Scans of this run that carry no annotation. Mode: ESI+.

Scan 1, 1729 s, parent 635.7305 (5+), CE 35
[423.7808, 2231]
[607.4770, 1748]
[705.7864, 1442]
[710.2068, 6777]
[711.0328, 1761]
[734.0187, 1434]
[738.5815, 2632]
[757.7168, 1205]
[777.1447, 5645]
[777.8692, 1499]
[888.4671, 1190]
[1785.9122, 1478]
[1871.4569, 2037]
[1897.5280, 1965]
[1930.8466, 1904]
[1955.4347, 1375]
[1967.1903, 8994]
[1975.1871, 4236]
[1976.6438, 3096]
[1982.5768, 10000]
[1993.0182, 1818]
[1997.9757, 3423]

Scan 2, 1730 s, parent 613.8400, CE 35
[369.4090, 1464]
[372.4404, 1597]
[440.3457, 2395]
[477.4178, 2384]
[510.9388, 1400]
[529.1379, 1688]
[548.9893, 2341]
[573.7016, 1422]
[574.6901, 1483]
[577.4736, 1897]
[578.2876, 2050]
[580.4663, 2079]
[583.6042, 5781]
[587.1660, 2192]
[590.9490, 4963]
[596.1177, 3386]
[598.1844, 1527]
[598.9926, 2720]
[601.6809, 6504]
[602.2994, 10000]
[603.2386, 1671]
[605.9848, 9771]

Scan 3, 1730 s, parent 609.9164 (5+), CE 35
[338.3007, 863]
[497.7343, 558]
[592.6709, 817]
[666.7576, 532]
[673.9769, 2419]
[678.3542, 10000]
[706.4846, 2186]
[724.0842, 501]
[852.5137, 1197]
[858.1980, 1127]
[1855.7209, 598]
[1890.5823, 1138]
[1895.3958, 1366]
[1897.1954, 1265]
[1960.2585, 3391]
[1967.0306, 963]
[1972.4252, 483]
[1974.0079, 2375]
[1977.2345, 1893]
[1987.5261, 494]
[1992.0066, 465]
[1999.4978, 1492]

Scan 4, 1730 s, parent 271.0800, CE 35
[126.9166, 4043]
[190.1023, 1271]
[211.1391, 525]
[225.1836, 1738]
[226.2140, 434]
[241.0070, 3877]
[243.1268, 3616]
[247.9894, 449]
[253.0434, 10000]

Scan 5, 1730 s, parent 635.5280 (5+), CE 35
[424.0045, 485]
[607.4064, 685]
[653.5373, 472]
[710.4042, 5347]
[738.8256, 1531]
[777.1502, 3599]
[789.6653, 475]
[897.7026, 664]
[1884.6608, 1071]
[1907.4806, 546]
[1941.8108, 686]
[1960.2063, 1049]
[1969.5096, 759]
[1970.7771, 742]
[1975.7893, 518]
[1977.4197, 10000]
[1978.0817, 631]
[1980.4835, 6099]
[1985.9436, 479]
[1989.1272, 2913]
[1991.1207, 1464]
[1992.4039, 562]

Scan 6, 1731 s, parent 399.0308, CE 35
[348.4408, 1789]
[352.7401, 1314]
[372.9522, 2300]
[373.6925, 2430]
[376.8663, 1118]
[380.3288, 10000]
[381.1266, 1158]

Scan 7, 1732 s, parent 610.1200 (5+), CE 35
[338.3857, 887]
[590.4509, 682]
[601.2249, 850]
[673.8137, 1729]
[678.2264, 10000]
[678.9575, 2383]
[706.4645, 3660]
[723.8023, 1033]
[745.9378, 760]
[794.8602, 711]
[852.1520, 1160]
[871.2681, 737]
[1894.4489, 768]
[1895.1996, 1057]
[1959.0089, 1416]
[1964.2737, 648]
[1965.7542, 1676]
[1967.9327, 796]
[1974.5975, 5752]
[1976.1715, 1884]
[1978.7169, 3079]
[1987.8485, 1088]

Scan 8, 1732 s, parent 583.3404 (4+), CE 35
[242.9656, 343]
[450.2979, 295]
[523.1786, 504]
[551.0228, 260]
[553.5223, 422]
[575.0811, 318]
[635.7271, 930]
[653.5066, 403]
[659.3221, 1726]
[660.1156, 554]
[691.4530, 622]
[697.2602, 10000]
[734.1976, 429]
[740.0539, 951]
[740.6962, 290]
[1919.0692, 271]
[1952.4612, 714]
[1965.6127, 761]
[1969.2296, 255]
[1972.2922, 323]
[1988.7133, 1223]
[1991.2689, 3503]

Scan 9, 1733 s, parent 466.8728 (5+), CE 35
[215.1633, 233]
[243.0394, 455]
[450.0630, 417]
[454.8320, 148]
[456.3138, 149]
[477.3216, 166]
[494.7904, 632]
[523.2397, 10000]
[524.8945, 308]
[551.0892, 1622]
[555.6829, 571]
[635.7930, 426]
[1874.5563, 417]
[1940.5292, 280]
[1953.9026, 152]
[1956.2108, 643]
[1967.2657, 228]
[1972.0305, 197]
[1979.3151, 162]
[1982.7761, 167]
[1984.4034, 234]
[1995.5499, 326]

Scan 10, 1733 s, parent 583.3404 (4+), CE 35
[242.9726, 604]
[568.3537, 616]
[574.8059, 1285]
[635.7178, 2283]
[659.5170, 2952]
[696.9586, 4709]
[697.5593, 4011]
[698.1799, 1205]
[734.5073, 947]
[740.6459, 1372]
[1861.1925, 2284]
[1919.8728, 705]
[1931.0807, 3391]
[1949.2477, 10000]
[1958.2467, 805]
[1959.4576, 566]
[1972.2853, 6938]
[1974.5306, 602]
[1979.3785, 598]
[1994.2893, 805]
[1996.6643, 1992]
[1997.4098, 1791]

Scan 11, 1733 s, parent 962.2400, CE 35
[457.0179, 2803]
[757.3288, 1334]
[781.3774, 5459]
[790.0152, 7036]
[832.8283, 2181]
[890.4841, 6284]
[896.7464, 10000]

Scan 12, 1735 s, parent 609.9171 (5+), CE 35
[225.1463, 347]
[338.2168, 1002]
[497.7584, 414]
[598.1745, 802]
[601.2495, 500]
[644.0248, 483]
[654.2450, 357]
[673.9598, 909]
[678.4189, 10000]
[706.5154, 3354]
[723.8773, 735]
[794.6729, 716]
[814.9117, 369]
[842.7597, 401]
[852.0096, 598]
[852.7180, 803]
[858.2498, 504]
[1832.1091, 521]
[1859.5265, 600]
[1952.8644, 566]
[1955.0101, 488]
[1981.9587, 356]

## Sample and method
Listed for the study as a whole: food metagenome, blank sample
Acquired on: LTQ-FT (Thermo Fisher Scientific)
Sample: organism: food metagenome; food: Bread
Dataset: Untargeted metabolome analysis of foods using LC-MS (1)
